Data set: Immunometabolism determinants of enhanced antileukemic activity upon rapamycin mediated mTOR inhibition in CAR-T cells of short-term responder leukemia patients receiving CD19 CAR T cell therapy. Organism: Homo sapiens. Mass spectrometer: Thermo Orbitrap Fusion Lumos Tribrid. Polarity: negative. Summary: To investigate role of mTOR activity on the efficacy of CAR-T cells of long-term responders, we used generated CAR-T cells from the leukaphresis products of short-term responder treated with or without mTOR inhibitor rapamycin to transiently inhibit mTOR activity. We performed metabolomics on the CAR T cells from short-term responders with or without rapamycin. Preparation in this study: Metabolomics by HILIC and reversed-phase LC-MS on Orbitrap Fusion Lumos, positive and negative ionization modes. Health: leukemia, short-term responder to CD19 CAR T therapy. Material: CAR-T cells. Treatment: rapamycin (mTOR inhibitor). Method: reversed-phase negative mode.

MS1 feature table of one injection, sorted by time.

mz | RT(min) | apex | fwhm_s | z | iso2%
401.1211 | 5.25 | 8.1e4 | 10 | 1 | -
164.0718 | 5.25 | 7.8e4 | 10 | - | -
472.0855 | 5.25 | 7.6e4 | 7 | 1 | 73
437.0950 | 5.25 | 7.1e4 | 9 | - | -
386.0844 | 5.26 | 5.3e5 | 9 | 1 | -
567.2030 | 5.26 | 2.4e5 | 7 | 1 | 6
559.1668 | 5.26 | 2.0e5 | 8 | 1 | 9
586.1282 | 5.26 | 2.0e5 | 9 | 1 | 32
291.0186 | 5.26 | 1.8e5 | 15 | 1 | 71
415.1102 | 5.26 | 1.6e5 | 9 | 1 | -
618.1389 | 5.26 | 1.5e5 | 9 | - | -
352.0086 | 5.26 | 1.4e5 | 10 | - | -
715.2321 | 5.26 | 1.3e5 | 7 | - | -
506.1612 | 5.26 | 1.2e5 | 7 | 1 | -
714.2383 | 5.26 | 1.2e5 | 7 | - | -
544.0673 | 5.26 | 1.1e5 | 14 | - | -
363.0205 | 5.26 | 1.0e5 | 15 | - | -
687.2802 | 5.26 | 9.3e4 | 7 | 1 | -
594.1617 | 5.26 | 9.0e4 | 7 | - | -
548.1561 | 5.26 | 8.9e4 | 7 | - | -
502.0048 | 5.26 | 8.5e4 | 11 | 1 | -
595.1548 | 5.26 | 7.2e4 | 7 | - | -
421.0535 | 5.26 | 2.9e5 | 10 | 1 | 40
499.0692 | 5.26 | 2.5e5 | 11 | 1 | -
619.1453 | 5.26 | 1.3e5 | 9 | 1 | 47
553.1599 | 5.26 | 8.9e4 | 8 | 1 | 29
281.0439 | 5.26 | 7.4e4 | 15 | - | -
353.1394 | 5.27 | 4.7e5 | 9 | 1 | -
664.1445 | 5.27 | 2.0e5 | 9 | 1 | -
477.0828 | 5.27 | 1.8e5 | 12 | 1 | -
507.0774 | 5.27 | 1.6e5 | 10 | - | -
223.0337 | 5.27 | 1.3e5 | 13 | - | -
627.1548 | 5.27 | 9.1e4 | 8 | - | -
393.0847 | 5.27 | 8.8e4 | 9 | 1 | -
429.0866 | 5.27 | 7.4e4 | 9 | - | -
295.0330 | 5.28 | 4.5e5 | 13 | - | -
148.0485 | 5.28 | 2.0e5 | 10 | - | -
181.0700 | 5.28 | 1.4e5 | 9 | - | -
399.1324 | 5.28 | 1.2e5 | 9 | 1 | -
428.0794 | 5.28 | 9.2e4 | 11 | - | -
